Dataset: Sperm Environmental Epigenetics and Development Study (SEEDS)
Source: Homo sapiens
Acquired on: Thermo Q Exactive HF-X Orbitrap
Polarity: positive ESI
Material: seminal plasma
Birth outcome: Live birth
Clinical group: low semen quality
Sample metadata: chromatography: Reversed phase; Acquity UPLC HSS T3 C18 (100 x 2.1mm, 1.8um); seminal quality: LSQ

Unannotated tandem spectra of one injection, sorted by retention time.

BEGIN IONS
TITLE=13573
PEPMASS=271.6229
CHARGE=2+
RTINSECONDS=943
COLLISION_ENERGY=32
57.070 97
71.086 94
95.086 77
185.946 142
213.941 590
215.957 999
216.955 91
228.940 88
239.957 99
269.971 139
END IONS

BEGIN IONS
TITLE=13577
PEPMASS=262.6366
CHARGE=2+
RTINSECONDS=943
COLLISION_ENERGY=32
136.931 265
154.942 175
172.953 62
192.957 153
210.968 195
228.980 56
431.188 221
449.198 999
450.200 142
463.210 55
END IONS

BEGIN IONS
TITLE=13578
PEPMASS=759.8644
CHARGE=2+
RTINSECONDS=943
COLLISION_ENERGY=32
405.874 112
435.922 104
439.916 221
453.929 107
596.898 163
597.901 88
598.892 999
599.892 300
757.867 182
920.843 109
END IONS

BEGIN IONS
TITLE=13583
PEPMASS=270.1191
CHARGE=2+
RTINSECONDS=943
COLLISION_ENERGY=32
57.070 93
71.086 89
95.086 71
195.946 330
210.935 194
212.958 65
213.956 999
226.941 122
255.970 79
273.978 74
END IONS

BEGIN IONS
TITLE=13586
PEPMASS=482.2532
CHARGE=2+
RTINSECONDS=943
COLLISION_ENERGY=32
69.070 52
83.086 51
95.086 50
226.070 79
339.289 289
340.293 999
341.296 735
419.857 77
453.894 62
467.905 86
END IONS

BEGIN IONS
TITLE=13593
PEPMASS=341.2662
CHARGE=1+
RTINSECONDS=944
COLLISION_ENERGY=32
85.310 10
341.266 999
END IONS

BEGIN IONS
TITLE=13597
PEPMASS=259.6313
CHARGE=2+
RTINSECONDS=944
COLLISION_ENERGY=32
185.929 197
203.939 230
212.946 213
213.960 324
215.040 852
219.876 212
231.969 205
245.051 999
246.054 163
475.208 200
END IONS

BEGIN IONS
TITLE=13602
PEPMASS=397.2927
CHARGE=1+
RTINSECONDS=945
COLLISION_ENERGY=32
80.948 999
97.571 395
98.264 425
183.543 443
281.624 455
288.821 446
END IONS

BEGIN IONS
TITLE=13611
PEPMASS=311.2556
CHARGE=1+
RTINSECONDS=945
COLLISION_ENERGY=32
69.070 21
73.047 14
80.948 25
91.057 17
95.086 19
109.102 20
225.043 39
241.037 16
248.197 12
311.252 999
END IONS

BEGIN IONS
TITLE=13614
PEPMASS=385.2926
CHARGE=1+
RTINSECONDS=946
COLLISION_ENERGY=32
80.948 7
385.293 999
END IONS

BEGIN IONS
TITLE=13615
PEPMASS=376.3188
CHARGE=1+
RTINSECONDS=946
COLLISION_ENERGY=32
80.948 27
94.073 15
266.991 12
376.320 999
END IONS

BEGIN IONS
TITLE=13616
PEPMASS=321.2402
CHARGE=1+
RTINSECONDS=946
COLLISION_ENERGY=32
80.948 27
82.945 21
204.875 42
206.891 46
222.886 49
277.101 20
289.183 38
302.780 21
306.947 47
321.243 999
END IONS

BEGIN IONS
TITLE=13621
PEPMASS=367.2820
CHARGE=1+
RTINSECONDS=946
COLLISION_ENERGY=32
57.069 18
80.948 49
220.864 22
245.936 19
338.924 37
367.284 999
END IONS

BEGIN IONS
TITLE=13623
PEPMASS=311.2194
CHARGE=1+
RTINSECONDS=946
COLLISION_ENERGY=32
57.071 403
73.046 423
80.948 489
81.070 376
91.056 412
95.086 452
169.121 419
225.043 999
279.229 435
297.171 360
END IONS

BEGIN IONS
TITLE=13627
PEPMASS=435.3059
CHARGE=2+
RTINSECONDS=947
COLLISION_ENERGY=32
86.097 118
184.074 999
185.076 45
256.003 101
264.269 258
265.270 69
321.122 80
425.803 307
426.304 168
426.804 112
END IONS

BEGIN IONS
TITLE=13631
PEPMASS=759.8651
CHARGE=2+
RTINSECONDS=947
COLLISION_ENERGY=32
405.875 117
435.920 90
439.915 227
453.929 109
596.897 173
597.901 80
598.891 999
599.893 288
757.865 174
920.837 110
END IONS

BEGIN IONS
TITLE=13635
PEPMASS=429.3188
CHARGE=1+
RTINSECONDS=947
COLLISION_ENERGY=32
80.948 320
169.122 454
171.007 279
184.075 399
189.015 446
301.140 999
317.138 985
359.028 303
413.313 729
413.811 377
END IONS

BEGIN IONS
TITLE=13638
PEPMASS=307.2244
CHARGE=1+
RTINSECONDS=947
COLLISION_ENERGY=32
80.948 487
202.874 969
203.877 470
204.873 496
218.869 845
220.880 999
221.882 448
222.884 763
278.849 555
292.963 470
END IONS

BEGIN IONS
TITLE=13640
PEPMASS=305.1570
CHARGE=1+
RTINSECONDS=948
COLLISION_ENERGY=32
67.935 117
201.865 126
202.873 295
203.880 97
218.869 395
219.875 145
220.884 500
234.900 80
290.963 137
305.159 999
END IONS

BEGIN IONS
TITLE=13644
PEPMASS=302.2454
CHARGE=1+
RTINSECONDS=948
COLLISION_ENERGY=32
80.948 76
82.945 93
88.076 121
106.087 119
128.912 72
216.875 77
218.890 166
256.846 116
274.853 151
302.250 999
END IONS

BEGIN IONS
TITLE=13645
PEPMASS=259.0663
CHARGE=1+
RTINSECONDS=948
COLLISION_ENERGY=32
80.948 129
84.960 122
167.020 115
185.030 297
197.030 160
212.947 198
215.040 936
218.867 214
227.049 117
245.050 999
END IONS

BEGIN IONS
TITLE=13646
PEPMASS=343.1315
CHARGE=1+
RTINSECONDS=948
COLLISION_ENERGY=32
52.078 111
80.948 137
157.014 160
240.229 318
283.261 999
294.954 161
END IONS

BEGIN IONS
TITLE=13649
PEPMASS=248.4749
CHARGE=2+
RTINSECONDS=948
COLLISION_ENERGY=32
80.948 661
99.080 930
159.067 999
170.958 384
188.971 359
189.022 482
202.896 564
202.983 571
220.906 744
227.452 790
END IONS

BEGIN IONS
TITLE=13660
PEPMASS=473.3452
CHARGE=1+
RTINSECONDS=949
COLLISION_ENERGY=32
80.948 35
203.877 18
313.832 17
337.251 19
473.347 999
END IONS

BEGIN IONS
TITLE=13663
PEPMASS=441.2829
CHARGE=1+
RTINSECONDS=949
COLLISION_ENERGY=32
80.948 22
184.072 15
223.906 11
315.156 15
441.287 999
END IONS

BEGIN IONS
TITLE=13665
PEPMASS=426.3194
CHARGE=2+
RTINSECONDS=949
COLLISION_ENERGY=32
86.097 363
129.525 212
162.946 220
180.958 371
184.074 458
240.030 226
264.266 594
367.357 258
417.315 999
417.814 300
END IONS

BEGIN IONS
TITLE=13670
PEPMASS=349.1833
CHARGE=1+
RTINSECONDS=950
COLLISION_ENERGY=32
105.033 21
139.016 24
200.878 26
216.875 31
218.888 42
272.981 89
302.947 36
320.958 39
335.152 22
349.183 999
END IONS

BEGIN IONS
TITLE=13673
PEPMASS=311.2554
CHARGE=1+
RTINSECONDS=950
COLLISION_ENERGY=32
57.070 543
73.047 562
81.070 871
91.056 590
93.070 661
95.086 999
121.102 631
123.117 529
225.043 804
279.231 952
END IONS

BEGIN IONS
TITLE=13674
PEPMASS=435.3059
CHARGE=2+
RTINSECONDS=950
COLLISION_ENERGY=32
86.096 117
125.000 48
184.074 999
256.002 98
264.268 288
265.273 70
321.122 56
425.803 402
426.304 146
426.803 114
END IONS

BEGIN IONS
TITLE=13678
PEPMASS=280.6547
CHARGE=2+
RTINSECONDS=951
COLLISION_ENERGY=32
104.107 243
112.991 149
120.519 142
129.525 314
148.532 947
157.538 768
164.547 148
184.073 323
271.649 170
280.655 999
END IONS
